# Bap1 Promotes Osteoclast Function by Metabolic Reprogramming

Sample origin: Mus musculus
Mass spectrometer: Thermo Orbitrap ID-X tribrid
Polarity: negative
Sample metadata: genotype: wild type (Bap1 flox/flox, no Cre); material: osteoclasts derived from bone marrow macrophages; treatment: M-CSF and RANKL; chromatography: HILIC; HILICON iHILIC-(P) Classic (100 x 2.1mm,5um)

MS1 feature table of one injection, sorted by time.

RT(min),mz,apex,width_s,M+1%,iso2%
10.12,96.977,6.4e3,25,-,-
10.15,236.931,2.4e3,81,-,-
10.18,238.890,4.0e4,17,-,-
10.18,116.928,1.8e4,36,-,-
10.18,116.035,1.4e4,44,-,-
10.18,114.936,5.1e3,40,-,-
10.18,235.954,4.6e3,23,-,-
10.18,173.496,4.4e3,63,-,-
10.21,78.959,7.1e3,13,-,-
10.24,96.960,2.1e4,17,-,-
10.24,100.986,2.0e4,13,-,-
10.24,93.019,3.7e3,15,-,-
10.24,218.899,2.9e3,21,-,-
10.24,480.802,1.8e3,19,-,-
10.24,473.284,1.5e3,17,-,-
10.28,158.925,2.5e4,8,-,-
10.28,260.874,2.3e4,13,-,-
10.28,436.837,6.8e3,10,-,-
10.28,282.856,4.3e3,13,-,-
10.28,458.819,3.6e3,15,-,-
10.28,316.869,3.5e3,10,-,-
10.28,522.754,1.9e3,8,-,-
10.28,590.817,1.7e3,12,-,-
10.28,648.874,1.7e3,8,-,-
10.28,612.798,1.5e3,8,-,-
10.31,436.839,5.1e3,17,-,-
10.31,238.899,5.0e3,10,-,-
10.34,323.146,6.1e3,13,-,-
10.34,414.857,3.7e3,13,-,-
10.34,612.804,2.0e3,12,-,-
10.34,634.784,1.6e3,15,-,-
10.37,95.980,9.0e3,19,-,-
10.37,86.975,7.5e3,13,-,-
10.40,87.009,1.4e4,17,-,-
10.40,101.024,1.3e4,27,-,-
10.40,91.040,9.9e3,10,-,-
10.40,105.936,8.4e3,61,-,-
10.40,125.036,4.0e3,226,-,-
10.40,342.317,1.7e3,19,-,-
10.44,145.098,2.8e4,8,7,-
10.44,123.902,1.6e4,8,-,-
10.44,91.030,1.4e4,15,-,-
10.44,228.205,1.5e3,81,-,-
10.47,343.044,5.0e3,12,-,-
10.47,112.999,3.4e3,223,-,-
10.47,365.026,2.6e3,13,-,-
10.50,83.025,3.1e4,15,-,-
10.50,74.025,2.3e4,12,-,-
10.50,134.047,1.5e4,13,9,-
10.50,94.993,3.1e3,56,-,-
10.50,157.052,2.3e3,48,-,-
10.53,196.939,3.7e4,15,-,-
10.53,74.994,2.8e3,115,-,-
10.60,570.849,2.7e3,21,-,-
10.60,145.051,2.4e3,8,-,-
10.60,108.020,1.7e3,15,-,-
10.63,100.986,1.8e4,15,-,-
10.63,101.024,1.5e4,10,-,-
10.63,166.054,1.2e4,13,-,-
10.63,155.002,1.1e4,46,-,-
10.63,187.098,4.4e3,167,-,-
10.63,164.035,2.6e3,152,-,-
10.63,426.259,1.6e3,19,-,-
10.66,126.905,9.8e3,17,-,-
10.66,154.947,7.9e3,81,-,-
10.69,83.025,3.3e4,21,-,-
10.69,371.050,6.6e3,13,-,-
10.69,156.078,5.5e3,13,-,-
10.69,173.497,4.3e3,21,-,-
10.69,525.033,3.3e3,13,-,-
10.69,132.020,2.4e3,236,-,-
10.69,547.015,2.4e3,19,-,-
10.69,568.995,2.0e3,13,-,-
10.72,123.902,1.9e4,31,-,-
10.72,101.024,1.4e4,8,-,-
10.72,318.858,1.2e4,11,-,-
10.72,82.041,9.1e3,15,-,-
10.72,178.060,8.3e3,13,-,-
10.72,135.045,8.2e3,38,-,-
10.72,124.007,7.4e3,6,-,-
10.72,195.086,6.8e3,13,-,-
10.72,158.925,5.7e3,11,-,-
10.72,78.959,5.7e3,69,-,-
10.72,393.032,3.4e3,17,-,-
10.72,132.030,3.3e3,11,-,-
10.72,133.014,2.8e3,15,-,-
10.72,156.950,2.7e3,19,-,-
10.72,91.024,2.6e3,83,-,-
10.72,369.198,1.9e3,10,-,-
10.72,156.951,1.7e3,33,-,-
10.72,255.108,1.6e3,11,-,-
10.76,96.970,1.9e4,21,-,-
10.76,174.101,2.5e3,13,-,-
10.76,235.079,2.1e3,13,-,-
10.79,93.009,3.8e4,56,-,-
10.79,89.025,3.1e4,10,-,-
10.79,172.063,1.7e3,31,-,-
10.82,126.905,8.6e3,13,-,-
10.82,94.983,2.6e3,19,-,-
10.82,133.052,1.9e3,36,-,-
10.85,98.025,2.5e4,13,-,-
10.85,74.025,2.0e4,13,-,-
10.85,116.072,1.2e4,46,-,-
10.85,91.022,6.4e3,10,-,-
10.85,294.179,3.5e3,129,-,-
10.88,156.942,1.5e3,40,-,-
10.88,162.031,1.5e3,73,-,-
10.91,105.936,7.7e3,13,-,-
10.91,114.936,4.3e3,8,-,-
10.91,147.030,3.6e3,17,-,-
10.91,87.020,1.9e3,84,-,-
10.91,154.942,1.6e3,115,-,-
10.95,93.009,3.8e4,50,-,-
10.95,235.954,7.6e3,67,-,-
10.95,213.186,1.7e3,62,-,-
10.98,172.958,7.4e3,83,-,-
10.98,86.975,6.7e3,21,-,-
10.98,243.124,1.5e3,56,-,-
11.01,128.035,3.4e4,23,-,-
11.01,116.035,1.6e4,10,7,-
11.01,526.885,2.9e3,13,-,-
11.01,171.066,2.4e3,119,-,-
11.01,274.916,2.3e3,52,-,-
11.01,155.083,1.5e3,37,-,-
11.01,572.810,1.5e3,21,-,-
11.04,121.041,1.7e4,8,-,-
11.04,96.970,1.6e4,23,-,-
11.04,91.030,1.4e4,12,-,-
11.04,96.977,6.6e3,58,-,-
11.04,174.961,3.7e3,60,-,-
11.04,212.835,2.5e3,184,-,-
11.04,129.092,1.6e3,125,-,-
11.04,294.916,1.5e3,46,-,-
11.08,116.928,1.5e4,14,-,-
11.08,102.020,6.7e3,94,-,-
11.08,114.936,5.5e3,19,-,-
11.08,398.825,4.1e3,14,-,-
11.11,97.041,9.3e3,60,-,-
11.11,198.909,1.6e3,8,-,-
11.14,73.029,4.9e3,272,-,-
11.14,172.098,1.6e3,69,-,-
11.17,112.986,4.0e4,10,-,-
11.17,89.024,3.3e4,68,-,-
11.17,130.087,2.4e4,40,-,-
11.17,194.906,1.9e4,41,-,-
11.17,116.035,1.7e4,25,-,-
11.17,121.041,1.6e4,8,-,-
11.17,143.035,5.7e3,293,-,-
11.17,93.019,4.6e3,19,-,-
11.17,256.906,2.7e3,48,-,-
11.17,147.946,2.6e3,116,-,-
11.17,297.244,2.4e3,119,-,-
11.17,436.841,2.0e3,39,-,-
11.17,374.878,2.0e3,35,-,-
11.17,258.882,1.9e3,17,-,-
11.17,174.041,1.8e3,71,-,-
11.17,133.052,1.7e3,21,-,-
11.20,144.975,1.5e4,14,-,-
11.20,116.928,1.5e4,37,-,-
11.20,394.884,8.5e3,48,-,-
11.20,548.868,4.8e3,40,-,-
11.20,141.021,3.8e3,65,-,-
11.20,312.901,2.2e3,31,-,-
11.20,194.869,2.1e3,41,-,-
11.20,159.103,1.7e3,44,-,-
11.24,97.041,9.1e3,10,-,-
11.24,212.913,4.0e3,193,-,-
11.24,160.025,2.3e3,39,-,-
11.24,410.858,2.0e3,23,-,-
11.24,134.061,1.7e3,75,-,-
11.24,160.061,1.6e3,39,-,-
11.27,123.902,1.6e4,14,-,-
11.27,105.936,8.5e3,23,-,-
11.27,95.980,8.4e3,25,-,-
11.27,157.087,3.5e3,205,-,-
11.27,115.076,2.3e3,39,-,-
11.27,118.030,2.2e3,82,-,-
11.27,272.883,2.1e3,33,-,-
11.27,156.041,1.8e3,169,-,-
11.27,138.987,1.8e3,39,-,-
11.30,85.004,2.9e3,201,-,-
11.33,128.035,3.4e4,12,-,-
11.33,141.021,3.7e3,12,-,-
11.36,130.087,2.3e4,17,-,-
11.36,96.970,1.4e4,12,-,-
11.36,178.051,1.4e4,131,-,-
11.36,115.051,1.0e4,110,-,-
11.36,216.925,9.4e3,96,-,-
11.36,97.041,9.1e3,40,-,-
11.36,88.004,8.6e3,29,-,-
11.36,234.936,5.9e3,85,-,-
11.36,185.082,3.1e3,205,-,-
11.36,170.997,3.0e3,37,-,-
11.36,87.004,2.3e3,195,-,-
11.36,156.950,2.2e3,31,-,-
11.36,394.872,1.8e3,54,-,-
11.36,133.052,1.7e3,21,-,-
11.40,112.986,4.0e4,13,-,-
11.40,134.047,1.9e4,96,-,-
11.40,166.054,1.4e4,58,-,-
11.40,116.072,1.2e4,21,-,-
11.40,96.960,9.6e3,14,-,-
11.40,82.041,9.4e3,12,-,-
11.40,114.936,5.8e3,36,-,-
11.40,93.019,5.3e3,15,-,-
11.40,147.030,3.2e3,15,-,-
11.40,570.848,3.2e3,44,-,-
11.40,100.004,2.0e3,177,-,-
11.40,151.043,1.9e3,54,-,-
11.40,170.082,1.8e3,58,-,-
11.40,232.925,1.7e3,39,-,-
11.40,274.887,1.7e3,44,-,-
11.43,87.009,1.7e4,76,-,-
11.43,116.928,1.1e4,6,-,-
11.46,98.025,2.8e4,50,-,-
11.46,161.045,2.6e3,119,-,-
11.46,592.830,2.0e3,41,-,-
11.46,478.791,1.9e3,10,-,-
11.46,278.887,1.7e3,44,-,-
11.46,614.812,1.5e3,39,-,-
11.49,94.993,5.2e3,41,-,-
11.49,117.004,1.7e3,110,-,-
11.53,144.975,2.7e4,15,-,-
11.53,97.041,6.8e3,14,-,-
11.56,166.957,1.2e4,12,-,-
11.56,416.867,6.0e3,35,-,-
11.59,128.035,3.3e4,25,-,-
11.59,121.041,1.6e4,44,-,-
11.59,101.024,1.5e4,49,-,-
11.59,93.019,4.1e3,42,-,-
11.59,123.056,4.0e3,300,-,-
11.59,136.052,2.1e3,83,-,-
11.59,460.830,1.6e3,8,-,-
11.62,83.025,3.4e4,54,-,-
11.62,112.052,2.5e4,35,-,-
11.62,96.978,6.1e3,22,-,-
11.62,256.960,2.7e3,44,-,-
11.62,438.848,1.8e3,14,-,-
11.65,130.087,2.1e4,12,-,-
11.65,122.967,1.6e4,10,-,-
11.65,130.041,2.8e3,36,-,-
11.65,470.841,2.1e3,10,-,-
11.65,154.051,1.5e3,10,-,-
11.69,188.939,3.6e4,6,-,-
11.69,164.978,2.7e4,6,-,-
11.69,162.960,2.5e4,8,-,-
11.69,98.025,2.3e4,12,-,-
11.69,204.971,1.4e4,8,-,-
11.69,159.031,1.6e3,23,-,-
11.72,142.996,1.4e4,8,-,-
11.72,184.968,7.9e3,10,-,-
11.78,190.955,3.9e4,6,-,-
11.78,218.921,9.3e3,18,-,-
11.78,228.938,8.6e3,9,-,-
11.78,654.790,3.3e3,13,-,-
11.78,320.886,2.8e3,11,-,-
11.78,430.851,2.8e3,7,-,-
11.78,172.063,2.2e3,19,-,-
11.81,506.830,3.7e4,11,9,-
11.81,147.963,3.4e4,11,-,-
11.81,258.913,2.9e4,13,-,-
11.81,482.869,2.6e4,7,-,-
11.81,482.873,2.5e4,11,-,-
11.81,286.974,2.5e4,11,-,-
11.81,296.919,2.0e4,11,-,-
11.81,277.925,1.8e4,11,-,-
11.81,163.994,1.8e4,14,-,-
11.81,546.821,1.8e4,9,-,-
11.81,166.961,1.6e4,14,-,-
11.81,144.978,1.5e4,11,-,-
11.81,355.901,1.4e4,9,-,-
11.81,362.891,1.2e4,7,-,-
11.81,824.730,1.1e4,7,-,-
11.81,188.944,1.0e4,11,-,-
11.81,230.948,9.9e3,9,-,-
11.81,236.931,9.7e3,16,-,-
11.81,228.939,9.0e3,9,-,-
11.81,588.839,8.4e3,7,-,-
11.81,522.861,8.4e3,11,-,-
11.81,718.754,7.9e3,7,-,-
11.81,718.765,7.8e3,7,-,-
11.81,278.942,7.7e3,22,-,-
11.81,359.892,7.5e3,9,-,-
11.81,652.783,7.3e3,5,-,-
11.81,588.830,7.0e3,9,-,-
11.81,314.900,7.0e3,5,-,-
11.81,164.982,6.4e3,12,-,-
11.81,298.906,6.0e3,13,-,-
11.81,348.388,5.8e3,7,-,-
11.81,399.885,5.8e3,9,-,-
11.81,484.849,5.2e3,9,-,-
11.81,124.983,4.4e3,14,-,-
11.81,99.008,4.2e3,11,-,-
11.81,468.858,4.1e3,7,-,-
11.81,426.851,4.1e3,7,-,-
11.81,373.868,4.0e3,7,-,-
11.81,498.902,4.0e3,9,-,-
11.81,401.369,3.5e3,9,-,-
11.81,280.921,3.5e3,22,-,-
11.81,430.849,3.4e3,19,-,-
11.81,375.923,3.4e3,11,-,-
11.81,300.924,3.4e3,13,-,-
11.81,340.916,3.1e3,17,-,-
11.81,309.952,3.0e3,7,-,-
11.81,199.955,3.0e3,5,-,-
11.81,264.926,2.8e3,7,-,-
11.81,242.945,2.7e3,13,-,-
11.81,118.952,2.6e3,11,-,-
11.84,202.953,4.1e4,11,-,-
11.84,138.999,3.7e4,16,-,-
11.84,171.960,3.5e4,11,-,-
11.84,246.982,3.3e4,11,-,-
11.84,178.934,3.0e4,5,-,-
11.84,256.927,3.0e4,11,-,-
11.84,612.791,2.8e4,9,-,-
11.84,187.955,2.6e4,9,-,-
11.84,546.829,2.5e4,9,-,-
11.84,140.978,2.1e4,12,-,-
11.84,352.946,1.9e4,9,-,-
11.84,83.025,1.8e4,19,-,-
11.84,293.920,1.6e4,11,-,-
11.84,522.867,1.5e4,7,-,-
11.84,253.927,1.5e4,11,-,-
11.84,392.938,1.4e4,9,-,-
11.84,213.971,1.4e4,11,-,-
11.84,237.932,1.3e4,11,-,-
11.84,227.948,1.2e4,11,-,-
11.84,232.966,1.1e4,11,-,-
11.84,458.912,1.1e4,9,-,-
11.84,402.884,9.3e3,9,-,-
11.84,272.958,8.3e3,11,-,-
11.84,124.002,8.2e3,12,-,-
11.84,343.896,7.3e3,9,-,-
11.84,338.930,7.3e3,9,-,-
11.84,168.973,7.3e3,14,-,-
11.84,824.717,6.7e3,7,-,-
11.84,364.876,6.7e3,9,-,-
11.84,324.885,6.6e3,13,-,-
11.84,652.793,6.5e3,9,-,-
11.84,206.950,6.5e3,9,-,-
11.84,319.935,6.5e3,9,-,-
11.84,229.966,6.3e3,11,-,-
11.84,211.953,6.3e3,11,-,-
11.84,368.383,5.2e3,7,-,-
11.84,248.961,3.4e3,11,-,-
11.84,508.851,2.0e3,7,-,-
11.87,456.833,2.4e4,9,-,-
11.87,522.809,2.4e4,9,-,-
11.87,355.873,2.3e4,9,-,-
11.87,628.774,1.8e4,7,-,-
11.87,127.001,1.8e4,14,-,-
11.87,158.970,1.7e4,9,-,-
11.87,130.087,1.7e4,29,-,-
11.87,128.981,1.5e4,14,-,-
11.87,375.868,1.5e4,7,-,-
11.87,562.801,1.5e4,7,-,-
11.87,166.961,1.3e4,12,-,-
11.87,269.959,1.3e4,11,-,-
11.87,125.981,1.2e4,12,-,-
11.87,628.765,1.1e4,7,-,-
11.87,144.979,9.9e3,12,-,-
11.87,562.794,7.5e3,9,-,-
11.87,81.991,7.0e3,14,-,-
11.87,203.987,6.8e3,12,-,-
11.87,164.964,6.6e3,12,-,-
11.87,250.940,6.0e3,7,-,-
11.87,99.008,5.9e3,16,-,-
11.87,166.963,5.5e3,18,-,-
11.87,143.035,4.2e3,14,-,-
11.87,226.979,4.0e3,11,-,-
11.87,180.926,3.6e3,9,-,-
11.87,152.978,3.2e3,12,-,-
11.87,109.986,2.7e3,11,-,-
11.87,286.925,2.4e3,14,-,-
11.90,284.899,3.2e4,10,-,-
11.90,456.836,3.0e4,7,-,-
11.90,408.856,2.5e4,14,-,-
11.90,522.803,2.4e4,9,-,-
11.90,432.875,2.2e4,10,-,-
11.90,95.986,2.2e4,7,-,-
11.90,432.872,2.0e4,9,-,-
11.90,100.988,1.6e4,12,-,-
11.90,498.848,1.4e4,9,-,-
11.90,173.496,1.4e4,16,-,-
11.90,448.846,1.1e4,12,-,-
11.90,644.739,1.0e4,7,-,-
11.90,498.842,9.8e3,10,-,-
11.90,644.748,9.2e3,11,-,-
11.90,538.834,8.2e3,9,-,-
11.90,368.920,7.5e3,10,-,-
11.90,500.827,7.2e3,7,-,-
11.90,312.894,6.9e3,10,-,-
11.90,293.899,6.8e3,9,-,-
11.90,98.022,6.7e3,16,-,-
11.90,309.894,6.5e3,12,-,-
11.90,516.795,6.3e3,11,-,-
11.90,383.855,6.1e3,7,-,-
11.90,100.988,5.6e3,18,-,-
11.90,604.813,5.0e3,9,-,-
11.90,378.864,4.7e3,7,-,-
